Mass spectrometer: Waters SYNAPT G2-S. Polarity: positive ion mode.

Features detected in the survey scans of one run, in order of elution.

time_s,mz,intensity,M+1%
437,209.080,7.5e2,-
437,177.054,6.6e2,-
437,171.149,5.8e2,-
438,280.091,2.5e3,14
438,296.065,2.5e3,12
438,221.017,9.8e2,-
438,118.086,9.1e2,-
438,138.022,6.5e2,-
438,196.096,5.3e2,-
439,184.073,2.1e3,-
439,254.069,1.0e3,-
439,508.265,9.2e2,-
439,182.081,9.0e2,-
439,236.058,7.7e2,-
441,163.060,2.7e3,-
441,366.108,1.6e3,-
441,360.148,1.4e3,17
441,738.374,1.4e3,49
441,127.038,1.2e3,-
441,342.138,1.2e3,-
441,707.218,1.1e3,-
441,382.081,8.4e2,-
441,336.202,6.3e2,-
441,314.159,5.6e2,-
441,475.131,5.5e2,-
442,345.175,1.4e3,-
442,356.169,1.2e3,-
442,357.212,9.9e2,-
442,324.127,6.6e2,-
442,426.196,6.0e2,-
442,289.090,5.4e2,-
442,256.116,5.3e2,-
443,833.239,1.5e3,-
443,153.102,1.2e3,-
443,213.122,9.8e2,-
443,138.054,6.3e2,-
443,362.215,6.1e2,-
443,212.091,5.4e2,-
443,310.113,5.1e2,-
443,357.172,5.0e2,-
444,330.190,2.8e3,20
444,171.112,2.3e3,11
444,254.101,2.0e3,16
444,147.112,1.7e3,-
444,276.126,7.7e2,-
444,215.054,5.2e2,-
445,331.160,2.7e3,17
445,292.101,2.5e3,12
445,459.194,2.0e3,-
445,132.065,1.6e3,-
445,332.094,1.5e3,-
445,379.119,1.2e3,-
445,196.059,1.2e3,-
445,348.068,1.1e3,-
445,197.080,1.1e3,-
445,167.033,1.1e3,-
445,259.099,9.5e2,-
445,276.191,9.3e2,-
445,179.033,7.6e2,-
445,232.081,6.8e2,-
445,314.084,5.9e2,-
445,179.069,5.8e2,-
445,121.028,5.8e2,-
445,341.169,5.7e2,-
445,326.113,5.6e2,-
446,408.148,1.2e3,-
446,429.078,1.0e3,17
446,166.122,9.5e2,-
446,413.103,7.1e2,-
446,197.044,6.6e2,-
446,137.060,6.5e2,-
446,456.206,6.1e2,23
446,147.044,5.8e2,-
447,314.121,7.6e2,-
447,497.113,5.6e2,-
447,664.268,5.1e2,-
447,267.622,5.0e2,-
448,377.144,1.5e3,-
448,239.138,1.1e3,-
448,134.096,8.5e2,-
448,389.119,5.4e2,-
448,485.233,5.2e2,-
449,179.117,9.4e2,-
449,267.681,7.2e2,-
449,267.563,5.8e2,-
449,267.531,4.9e2,-
450,249.123,2.1e3,16
450,154.086,1.7e3,-
450,267.701,8.8e2,-
450,164.106,8.3e2,-
450,128.107,7.6e2,-
450,267.656,7.5e2,21
450,221.128,5.0e2,-
451,267.644,1.1e3,-
451,180.101,9.3e2,-
451,596.300,8.8e2,38
451,267.672,8.5e2,-
451,267.635,7.6e2,-
451,267.510,7.5e2,-
451,267.724,7.2e2,-
451,267.455,5.0e2,-
452,260.123,9.6e2,-
452,267.594,6.3e2,-
452,302.159,5.8e2,-
454,160.075,1.7e3,-
454,336.107,1.7e3,-
454,343.122,1.2e3,-
454,177.101,7.9e2,-
454,723.193,6.8e2,-
454,610.186,5.7e2,-
455,707.218,2.5e3,25
455,163.060,2.2e3,-
455,327.154,1.4e3,-
455,256.092,7.4e2,-
455,368.154,5.1e2,-
456,296.160,2.8e3,23
456,276.118,2.2e3,-
456,299.149,2.0e3,21
456,189.123,1.6e3,-
456,189.087,1.3e3,-
456,326.126,1.2e3,-
456,304.149,1.1e3,-
456,212.092,9.0e2,-
456,238.107,8.1e2,-
456,174.075,8.0e2,-
456,276.143,7.0e2,-
456,217.155,6.1e2,-
456,240.133,5.5e2,-
456,126.022,5.4e2,-
457,256.117,2.0e3,-
457,248.112,2.0e3,-
457,266.123,1.2e3,-
457,190.017,1.0e3,-
457,306.154,8.6e2,-
457,128.070,6.8e2,-
457,340.159,5.5e2,-
457,317.172,5.1e2,-
457,258.096,5.0e2,-
458,208.027,1.6e3,-
458,268.117,1.3e3,-
458,379.149,1.1e3,-
458,138.973,1.1e3,-
458,232.117,7.3e2,-
458,174.090,7.3e2,-
458,269.113,7.2e2,-
458,810.372,6.2e2,-
458,326.132,5.9e2,-
458,242.101,5.5e2,-
458,120.963,5.3e2,-
459,370.148,1.2e3,-
459,264.119,1.1e3,-
459,416.158,1.1e3,-
459,234.097,9.8e2,-
459,259.139,9.2e2,-
459,274.110,8.7e2,-
459,203.102,8.2e2,-
459,216.086,7.5e2,-
459,257.084,7.5e2,-
459,265.084,7.2e2,-
459,130.050,7.2e2,-
459,318.130,7.0e2,-
459,206.045,6.7e2,-
459,219.047,6.5e2,-
459,208.096,6.2e2,-
459,133.065,6.1e2,-
459,451.122,5.6e2,-
459,644.179,5.2e2,-
459,345.124,5.0e2,-
460,275.159,2.8e3,23
460,383.202,2.0e3,-
460,166.097,1.0e3,-
460,116.070,9.3e2,-
460,114.066,8.9e2,-
460,285.143,7.7e2,-
460,210.112,7.1e2,-
460,238.105,5.5e2,-
460,188.091,5.1e2,-
460,762.217,5.0e2,-
461,295.128,2.6e3,18
461,215.139,1.0e3,-
461,336.163,8.7e2,-
461,283.128,8.3e2,-
461,314.160,8.1e2,31
461,213.122,7.9e2,-
461,679.384,6.8e2,76
461,324.152,5.6e2,-
461,348.121,5.1e2,-
462,247.129,1.2e3,-
462,281.099,1.2e3,-
462,297.107,9.3e2,-
462,380.153,9.3e2,-
462,336.166,9.1e2,-
462,638.300,5.6e2,-
462,224.091,5.1e2,-
462,287.080,5.0e2,-
463,168.065,2.6e3,-
463,101.059,2.2e3,-
463,313.051,1.8e3,-
463,585.285,1.2e3,46
463,312.155,1.1e3,-
463,192.032,7.1e2,-
463,118.086,6.2e2,-
463,297.072,6.0e2,-
463,517.201,5.3e2,-
464,360.200,1.7e3,28
464,327.154,1.6e3,25
464,328.138,1.1e3,-
464,370.072,1.0e3,-
464,299.108,9.8e2,-
464,314.171,7.5e2,-
464,430.174,5.0e2,-
465,514.533,1.8e3,-
465,316.175,1.7e3,19
465,174.039,6.7e2,-
465,302.159,6.5e2,31
465,240.086,5.0e2,-
466,362.216,2.0e3,-
466,227.090,1.3e3,-
466,316.051,7.9e2,-
466,322.148,6.9e2,-
466,244.129,6.4e2,-
466,276.106,5.8e2,-
467,241.129,2.1e3,-
467,311.122,1.1e3,18
467,224.103,1.0e3,-
467,269.148,9.6e2,-
467,306.148,8.6e2,-
467,272.112,7.5e2,-
467,710.342,7.3e2,-
467,812.438,6.5e2,-
467,232.164,5.0e2,-
468,311.124,1.4e3,14
468,283.129,1.3e3,-
468,246.110,1.2e3,-
468,176.091,1.0e3,-
468,323.120,4.9e2,-
470,261.107,1.7e3,-
470,216.100,1.5e3,13
470,233.149,5.4e2,-
471,306.154,1.6e3,14
471,211.057,1.3e3,-
471,384.185,1.2e3,-
471,834.236,1.2e3,-
471,130.086,1.1e3,-
471,253.153,7.3e2,-
471,162.113,6.4e2,-
471,243.133,5.9e2,-
472,190.107,1.8e3,-
472,362.148,9.5e2,-
472,258.145,6.1e2,-
472,271.139,5.7e2,-
472,835.227,5.0e2,60
473,305.023,1.2e3,-
473,215.138,1.0e3,-
473,246.106,7.8e2,-
473,222.097,6.9e2,-
473,341.133,6.6e2,27
473,171.077,6.6e2,-
473,143.081,5.8e2,-
474,162.022,2.6e3,-
474,237.036,1.1e3,-
474,204.097,9.5e2,-
474,260.112,8.5e2,-
474,218.124,8.1e2,-
474,320.997,6.8e2,-
474,164.037,6.3e2,-
474,253.117,6.2e2,-
474,233.113,6.0e2,-
474,241.031,5.8e2,-
474,320.142,5.8e2,-
474,424.180,5.4e2,-
474,153.999,5.0e2,-
475,297.107,1.4e3,-
475,204.122,1.3e3,-
475,290.134,8.9e2,-
475,761.217,7.8e2,-
475,357.179,6.3e2,-
475,452.152,5.2e2,-
476,260.148,2.5e3,-
476,304.138,1.9e3,-
476,451.252,7.1e2,-
477,276.144,2.7e3,-
477,170.081,1.5e3,17
477,361.087,1.3e3,-
477,242.015,1.2e3,-
477,317.170,1.1e3,-
477,252.021,1.1e3,-
477,152.107,1.1e3,-
477,351.175,5.7e2,-
477,211.107,4.9e2,-
478,271.128,2.5e3,15
478,238.068,2.4e3,-
478,184.096,1.6e3,-
478,517.093,1.5e3,-
478,198.076,7.2e2,-
478,141.054,6.7e2,-
479,344.133,2.8e3,19
479,268.078,1.6e3,-
479,284.052,7.8e2,-
479,393.098,6.7e2,-
479,194.081,6.3e2,-
480,168.102,2.4e3,-
480,151.075,1.7e3,-
480,288.144,1.6e3,-
481,486.195,1.4e3,-
481,240.083,9.1e2,-
481,315.154,6.7e2,-
481,242.066,6.2e2,-
481,279.092,5.5e2,-
482,404.057,2.5e3,-
482,420.031,2.1e3,-
482,226.068,1.9e3,-
482,178.049,1.3e3,-
482,212.103,1.3e3,-
482,425.238,1.2e3,-
482,160.039,1.1e3,-
482,256.093,9.6e2,-
482,201.065,8.7e2,-
482,188.034,8.1e2,-
482,197.044,5.7e2,-
483,568.270,2.3e3,-
483,291.154,2.1e3,26
483,155.081,1.7e3,-
483,511.249,1.4e3,36
483,365.142,1.1e3,-
483,348.088,1.1e3,-
483,431.248,9.9e2,27
483,197.139,8.2e2,-
483,381.116,7.6e2,-
483,308.096,7.4e2,-
483,598.282,6.8e2,-
483,153.066,6.0e2,-
483,360.069,5.0e2,-
484,249.115,2.8e3,-
484,176.091,2.5e3,-
484,265.084,1.2e3,-
484,109.076,9.5e2,-
484,211.071,8.0e2,-
484,259.092,7.6e2,-
484,364.062,7.5e2,-
484,303.166,7.0e2,-
486,231.068,1.6e3,-
486,312.155,1.5e3,-
486,248.094,1.1e3,-
486,270.100,1.0e3,-
486,295.128,6.7e2,-
486,611.183,5.8e2,-
486,272.123,5.0e2,-
486,541.262,5.0e2,-
487,408.179,1.6e3,-
487,207.065,1.3e3,-
487,238.037,9.2e2,-
487,290.134,9.1e2,-
487,687.204,6.6e2,-
487,798.464,5.5e2,-
487,301.150,5.1e2,-
488,312.106,1.8e3,-
488,328.079,9.0e2,-
488,204.134,8.8e2,-
488,126.022,8.6e2,-
488,190.107,8.0e2,-
488,352.079,7.5e2,-
488,141.102,6.6e2,-
488,192.032,6.4e2,-
488,200.127,5.8e2,-
488,761.224,5.5e2,-
488,118.065,5.0e2,-
489,213.075,1.9e3,-
489,543.130,8.9e2,-
489,231.086,8.3e2,-
489,527.154,7.7e2,-
489,336.104,7.4e2,29
490,302.133,1.1e3,-
490,129.054,8.5e2,-
490,467.248,7.4e2,-
490,228.026,7.0e2,-
491,210.037,1.3e3,-
491,227.102,8.7e2,-
491,124.039,8.0e2,-
491,170.045,7.8e2,-
491,166.048,6.4e2,-
491,319.125,6.2e2,-
491,810.373,5.2e2,-
492,261.144,1.2e3,-
492,440.212,1.1e3,-
492,244.129,5.9e2,-
492,227.066,5.3e2,-
492,226.010,5.1e2,-
493,342.118,2.5e3,-
493,542.255,1.5e3,23
493,171.076,7.2e2,-
493,247.128,7.0e2,-
493,365.083,5.6e2,-
493,441.243,5.3e2,-
493,177.055,5.1e2,-
494,360.128,2.5e3,27
494,317.170,1.9e3,-
494,381.057,1.4e3,-
494,195.044,1.2e3,-
494,384.150,1.1e3,-
